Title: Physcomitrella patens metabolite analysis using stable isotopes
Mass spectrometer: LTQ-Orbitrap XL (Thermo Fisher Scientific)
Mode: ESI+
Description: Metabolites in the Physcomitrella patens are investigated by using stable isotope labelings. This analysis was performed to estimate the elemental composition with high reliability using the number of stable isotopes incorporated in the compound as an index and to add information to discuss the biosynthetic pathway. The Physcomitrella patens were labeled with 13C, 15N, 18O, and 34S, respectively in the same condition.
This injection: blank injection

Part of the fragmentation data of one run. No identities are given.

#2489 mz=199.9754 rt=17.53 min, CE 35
158.9502 999

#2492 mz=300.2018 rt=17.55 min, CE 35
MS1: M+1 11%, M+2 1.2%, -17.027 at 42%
284.1683 76
283.1609 999
258.9076 64
257.9486 35

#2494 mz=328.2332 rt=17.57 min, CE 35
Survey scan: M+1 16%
310.0103 41
286.9875 54
283.2490 999

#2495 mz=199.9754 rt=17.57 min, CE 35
158.9682 999
74.0696 73

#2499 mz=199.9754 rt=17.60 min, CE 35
176.8404 31
158.9934 999
74.0587 63

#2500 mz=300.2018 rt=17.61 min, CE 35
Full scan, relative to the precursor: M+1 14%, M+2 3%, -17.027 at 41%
283.1655 999
282.0040 41
276.8970 57
259.0243 235
255.1762 34

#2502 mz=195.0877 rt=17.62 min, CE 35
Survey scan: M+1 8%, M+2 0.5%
179.1177 56
178.0966 84
172.8702 32
155.0438 999
152.0803 43
139.0688 922
138.0355 326

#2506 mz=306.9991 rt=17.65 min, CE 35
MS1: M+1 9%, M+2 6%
283.6980 69
265.8749 999

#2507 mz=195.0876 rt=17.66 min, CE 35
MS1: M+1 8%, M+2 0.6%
179.1604 74
178.1671 137
168.1407 31
154.9672 988
152.1787 38
139.1542 999
138.0561 253

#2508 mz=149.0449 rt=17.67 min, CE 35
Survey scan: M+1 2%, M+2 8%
133.0921 999
121.0385 79

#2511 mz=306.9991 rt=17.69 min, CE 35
265.8782 999

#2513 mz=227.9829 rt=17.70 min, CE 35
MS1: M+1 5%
210.2069 41
187.0417 999

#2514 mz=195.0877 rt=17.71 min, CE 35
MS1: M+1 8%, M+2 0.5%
179.0928 84
178.0355 91
154.8918 999
139.0655 866
138.1432 291

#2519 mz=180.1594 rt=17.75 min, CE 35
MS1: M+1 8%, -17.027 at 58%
165.1843 60
159.1339 44
156.9653 97
152.0415 999
148.9302 40
139.0700 546
138.1181 185
137.1334 68
135.0363 39
134.1585 95
124.1646 58
119.8607 43
112.1044 432

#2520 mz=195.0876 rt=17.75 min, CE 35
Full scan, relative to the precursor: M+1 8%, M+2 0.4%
179.1662 77
178.1802 125
154.9185 999
152.1525 40
139.0820 791
138.1458 331

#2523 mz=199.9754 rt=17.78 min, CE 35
158.9322 999

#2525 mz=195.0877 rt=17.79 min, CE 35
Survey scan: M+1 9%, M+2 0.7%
179.1720 64
178.0709 118
172.9166 53
155.0308 999
139.1041 959
138.0515 376
134.1015 41

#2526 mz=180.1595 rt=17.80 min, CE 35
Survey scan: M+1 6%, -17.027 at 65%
165.1004 72
163.0206 668
162.1337 488
157.0479 127
152.1679 999
145.0262 38
139.0603 957
137.9931 224
137.0797 62
136.0065 86
135.0200 111
134.1752 66
124.1139 40
122.0707 36
112.1176 495
90.0700 65
87.9357 69

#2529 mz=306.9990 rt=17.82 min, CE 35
289.2097 35
265.9394 999

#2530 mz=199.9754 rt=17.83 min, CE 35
158.9963 999
74.1083 81

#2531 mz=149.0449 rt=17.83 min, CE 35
133.0300 999
121.1535 50
107.1392 31

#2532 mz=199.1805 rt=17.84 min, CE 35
184.0065 31
181.0985 141
157.9644 999
153.1624 57
117.1256 53
100.0717 198
74.0819 552

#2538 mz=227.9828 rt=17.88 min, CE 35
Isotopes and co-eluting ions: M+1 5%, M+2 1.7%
210.1961 38
186.9257 999

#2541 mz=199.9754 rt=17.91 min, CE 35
158.9956 999

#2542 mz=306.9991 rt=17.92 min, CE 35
288.7879 34
265.8601 999

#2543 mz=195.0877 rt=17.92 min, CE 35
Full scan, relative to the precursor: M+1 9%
179.1223 74
178.1368 66
172.9476 30
155.0385 999
152.1217 41
151.1051 35
139.0690 877
138.0717 311

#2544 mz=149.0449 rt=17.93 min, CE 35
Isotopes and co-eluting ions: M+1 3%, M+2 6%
133.0342 999
121.0563 46

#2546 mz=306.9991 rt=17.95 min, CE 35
289.0951 43
288.2689 30
266.9952 131
265.9375 999
265.3074 221

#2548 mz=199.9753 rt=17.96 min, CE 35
158.9990 999
74.1079 77

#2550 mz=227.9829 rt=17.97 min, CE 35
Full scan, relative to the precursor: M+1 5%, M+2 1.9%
186.9371 999

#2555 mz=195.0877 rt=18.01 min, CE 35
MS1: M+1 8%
179.0460 41
178.1558 96
172.9165 49
154.9858 999
152.0437 32
139.1134 962
138.0910 341

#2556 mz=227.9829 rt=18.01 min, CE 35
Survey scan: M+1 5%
211.0455 33
187.0254 999

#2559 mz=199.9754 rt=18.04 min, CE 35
158.9874 999
74.0909 65

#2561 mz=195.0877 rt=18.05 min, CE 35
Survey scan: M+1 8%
179.1318 63
178.1067 102
172.9635 45
154.9478 999
152.1767 35
139.0789 803
138.1076 301

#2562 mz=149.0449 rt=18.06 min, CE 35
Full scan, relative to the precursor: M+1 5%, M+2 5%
133.0085 999
121.1209 44

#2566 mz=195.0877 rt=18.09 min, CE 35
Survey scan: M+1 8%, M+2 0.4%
179.2328 82
178.0485 91
172.9906 37
155.0051 905
139.1669 999
138.1076 349

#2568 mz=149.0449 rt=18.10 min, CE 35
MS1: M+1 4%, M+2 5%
133.0192 999
121.1346 41

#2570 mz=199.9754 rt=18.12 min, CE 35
160.0373 52
158.9735 999
158.1742 345
155.0736 42

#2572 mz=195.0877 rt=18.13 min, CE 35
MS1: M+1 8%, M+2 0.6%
179.1990 46
178.1599 99
154.9497 999
139.0956 946

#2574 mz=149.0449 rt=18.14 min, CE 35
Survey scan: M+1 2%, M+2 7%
133.1431 999
121.1556 46
